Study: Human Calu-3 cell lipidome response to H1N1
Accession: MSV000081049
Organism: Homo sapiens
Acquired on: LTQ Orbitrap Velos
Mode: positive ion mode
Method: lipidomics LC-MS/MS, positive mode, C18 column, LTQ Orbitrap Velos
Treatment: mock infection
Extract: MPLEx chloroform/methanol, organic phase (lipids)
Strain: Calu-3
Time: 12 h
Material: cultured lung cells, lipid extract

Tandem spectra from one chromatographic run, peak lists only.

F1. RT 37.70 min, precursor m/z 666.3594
215.139; 31,
223.048; 50,
271.201; 70,
279.110; 101,
335.172; 104,
433.148; 76,
453.116; 92,
509.177; 425,
565.238; 122,
621.300; 999

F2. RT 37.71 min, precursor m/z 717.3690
97.075; 98,
101.058; 28,
106.870; 22,
115.073; 51,
137.084; 23,
161.094; 32,
163.109; 137,
175.074; 24,
177.088; 57,
179.103; 40,
184.070; 422,
185.073; 27,
210.158; 20,
217.155; 179,
219.171; 999,
220.094; 39,
263.097; 25,
290.313; 24,
323.790; 22,
333.117; 28,
482.184; 38,
523.399; 22,
599.063; 23,
660.340; 44,
715.495; 24

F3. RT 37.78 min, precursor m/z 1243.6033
455.189; 22,
509.932; 43,
621.352; 318,
622.439; 999,
623.389; 349,
1015.181; 25,
1182.578; 24,
1225.394; 30

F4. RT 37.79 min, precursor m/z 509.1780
143.084; 30,
159.078; 23,
175.013; 43,
205.038; 25,
223.049; 999,
224.052; 24,
241.059; 164,
279.111; 253,
297.121; 122,
397.055; 175,
453.117; 468,
454.120; 26,
509.178; 333

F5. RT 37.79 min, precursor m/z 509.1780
223.013; 117,
279.097; 84,
397.061; 47,
453.105; 999,
453.747; 33

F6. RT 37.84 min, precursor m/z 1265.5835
643.322; 489,
644.315; 999,
645.312; 617

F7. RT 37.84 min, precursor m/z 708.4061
128.164; 22,
182.227; 29,
184.070; 999,
185.074; 55,
243.269; 25,
271.118; 26,
279.111; 32,
453.110; 57,
491.011; 32,
509.181; 118,
621.299; 314,
628.496; 22,
638.838; 22

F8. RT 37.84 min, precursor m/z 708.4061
184.121; 338,
187.199; 456,
256.189; 133,
266.001; 100,
287.187; 295,
328.198; 155,
436.268; 289,
473.276; 335,
524.377; 133,
538.408; 165,
548.347; 142,
549.802; 91,
573.205; 151,
574.187; 225,
610.195; 87,
621.340; 274,
625.391; 244,
648.164; 328,
652.533; 373,
682.173; 178,
690.860; 999,
699.349; 227,
700.003; 375

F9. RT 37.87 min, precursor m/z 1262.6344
553.646; 28,
686.014; 54,
908.849; 141,
939.672; 51,
950.849; 344,
951.501; 787,
952.255; 999,
960.096; 61,
1039.201; 64,
1057.494; 295,
1244.790; 111,
1245.572; 145

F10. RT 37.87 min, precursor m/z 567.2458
147.115; 47,
207.110; 27,
215.141; 60,
216.143; 90,
221.743; 26,
223.048; 132,
224.052; 134,
225.053; 55,
251.819; 25,
271.201; 53,
272.207; 54,
273.210; 57,
279.110; 67,
280.114; 114,
281.116; 83,
348.743; 26,
377.087; 93,
378.089; 196,
379.091; 196,
399.055; 37,
453.105; 64,
454.116; 75,
455.124; 117,
503.748; 26,
509.161; 63,
510.178; 115,
511.183; 353,
567.245; 999

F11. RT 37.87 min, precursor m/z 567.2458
216.135; 22,
241.178; 20,
242.137; 30,
271.230; 49,
272.274; 42,
273.241; 45,
279.027; 41,
280.128; 33,
335.108; 52,
336.315; 84,
337.245; 117,
378.085; 26,
454.234; 38,
455.236; 36,
509.294; 40,
510.225; 262,
511.219; 999

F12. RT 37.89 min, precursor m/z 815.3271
332.363; 257,
555.307; 359,
626.522; 123,
647.964; 626,
666.869; 460,
756.163; 999,
758.022; 431

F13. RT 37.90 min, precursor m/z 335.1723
159.121; 21,
205.119; 76,
213.162; 55,
215.169; 42,
223.069; 257,
243.201; 401,
271.236; 456,
277.136; 102,
279.164; 999,
281.159; 86,
283.249; 75,
305.167; 28

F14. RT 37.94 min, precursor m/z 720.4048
434.957; 124,
621.292; 927,
661.372; 192,
664.175; 357,
677.135; 230,
678.299; 132,
702.609; 270,
703.361; 999

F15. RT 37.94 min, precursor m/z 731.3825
99.027; 61,
111.054; 128,
111.067; 51,
111.090; 323,
124.997; 85,
158.799; 54,
184.071; 999,
184.212; 52,
185.074; 82,
187.027; 56,
202.789; 71,
265.893; 43,
310.716; 49,
315.329; 47,
325.912; 44,
442.272; 42,
528.533; 49,
643.279; 269,
670.743; 61

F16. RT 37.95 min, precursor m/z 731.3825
164.894; 258,
238.205; 151,
616.999; 209,
649.368; 894,
675.239; 999,
687.755; 405,
714.144; 318,
722.144; 297,
729.128; 199

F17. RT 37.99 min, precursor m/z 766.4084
128.105; 999,
146.115; 470,
184.070; 613,
453.096; 32,
683.224; 27

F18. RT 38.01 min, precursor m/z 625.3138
188.080; 193,
225.116; 146,
241.233; 257,
272.068; 209,
273.190; 202,
279.205; 219,
281.149; 158,
282.254; 50,
295.077; 127,
299.032; 132,
336.138; 78,
337.149; 448,
353.216; 114,
354.093; 190,
409.051; 130,
436.210; 535,
437.299; 520,
445.424; 216,
492.529; 168,
511.141; 68,
512.271; 525,
513.316; 329,
559.520; 107,
568.172; 793,
569.468; 999,
600.347; 94,
607.428; 265,
623.180; 107

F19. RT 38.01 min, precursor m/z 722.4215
100.111; 905,
101.114; 272,
102.090; 631,
102.126; 514,
184.070; 999,
185.074; 111,
186.076; 25,
509.177; 32,
623.304; 34

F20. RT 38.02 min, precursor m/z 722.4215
438.273; 417,
459.949; 538,
468.464; 277,
483.455; 783,
494.297; 391,
556.507; 250,
597.543; 486,
659.263; 906,
678.557; 657,
706.886; 999

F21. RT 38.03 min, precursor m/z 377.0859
140.998; 37,
159.023; 20,
181.021; 23,
215.122; 33,
223.208; 74,
241.113; 44,
245.057; 114,
279.138; 44,
321.057; 999

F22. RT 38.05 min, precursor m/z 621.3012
121.100; 13,
147.115; 31,
159.078; 39,
189.161; 12,
193.038; 26,
197.130; 11,
205.038; 12,
213.161; 37,
215.140; 111,
223.049; 141,
231.075; 13,
241.059; 13,
241.192; 15,
243.171; 37,
244.994; 21,
271.202; 191,
279.111; 199,
295.106; 19,
297.121; 21,
321.024; 18,
335.173; 118,
377.086; 36,
397.055; 23,
433.148; 260,
453.117; 167,
509.177; 373,
565.238; 44,
621.301; 999

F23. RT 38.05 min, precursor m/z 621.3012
215.077; 33,
241.149; 67,
271.199; 131,
279.057; 46,
335.157; 159,
433.161; 93,
453.090; 34,
509.189; 362,
565.252; 999,
565.958; 33

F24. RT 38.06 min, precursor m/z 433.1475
91.053; 7,
98.983; 19,
133.099; 7,
147.115; 104,
151.013; 11,
159.078; 8,
161.130; 11,
163.013; 15,
181.024; 7,
189.161; 18,
215.140; 23,
223.049; 37,
226.984; 12,
244.994; 205,
279.111; 34,
321.024; 88,
377.087; 134,
433.148; 999

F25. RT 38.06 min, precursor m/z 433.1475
187.186; 28,
193.031; 22,
215.082; 25,
223.055; 83,
245.018; 140,
279.118; 207,
321.020; 302,
377.069; 999,
377.779; 20

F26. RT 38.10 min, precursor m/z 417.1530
91.053; 7,
117.008; 28,
133.099; 8,
147.018; 44,
147.115; 110,
159.019; 9,
159.078; 9,
161.130; 13,
165.029; 42,
189.161; 18,
210.989; 18,
215.080; 11,
215.140; 30,
223.048; 33,
228.999; 171,
241.058; 6,
271.202; 9,
279.110; 34,
305.029; 48,
361.091; 100,
417.153; 999

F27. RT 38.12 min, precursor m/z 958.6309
464.414; 322,
509.193; 331,
535.058; 134,
564.491; 116,
626.149; 204,
729.327; 255,
847.766; 179,
877.304; 965,
899.349; 221,
912.406; 999

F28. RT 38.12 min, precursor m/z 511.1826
223.048; 155,
224.052; 153,
225.054; 94,
241.059; 15,
242.062; 18,
243.064; 13,
279.110; 42,
280.114; 59,
281.116; 59,
297.120; 12,
298.123; 20,
299.126; 16,
398.056; 20,
399.059; 36,
454.119; 86,
455.122; 344,
511.183; 999

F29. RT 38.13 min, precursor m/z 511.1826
222.967; 60,
223.994; 50,
225.005; 35,
279.153; 22,
280.045; 33,
281.089; 35,
399.032; 30,
454.139; 239,
455.106; 999

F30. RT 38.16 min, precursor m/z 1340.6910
648.134; 61,
659.057; 28,
660.684; 27,
718.330; 40,
719.318; 884,
720.347; 999,
866.438; 20,
876.682; 28,
885.923; 25,
927.573; 61,
1102.895; 39,
1114.587; 33,
1205.572; 49,
1235.669; 91,
1238.245; 28,
1264.800; 113,
1283.216; 38,
1305.292; 48,
1317.633; 55,
1321.928; 42,
1322.755; 79,
1324.018; 68
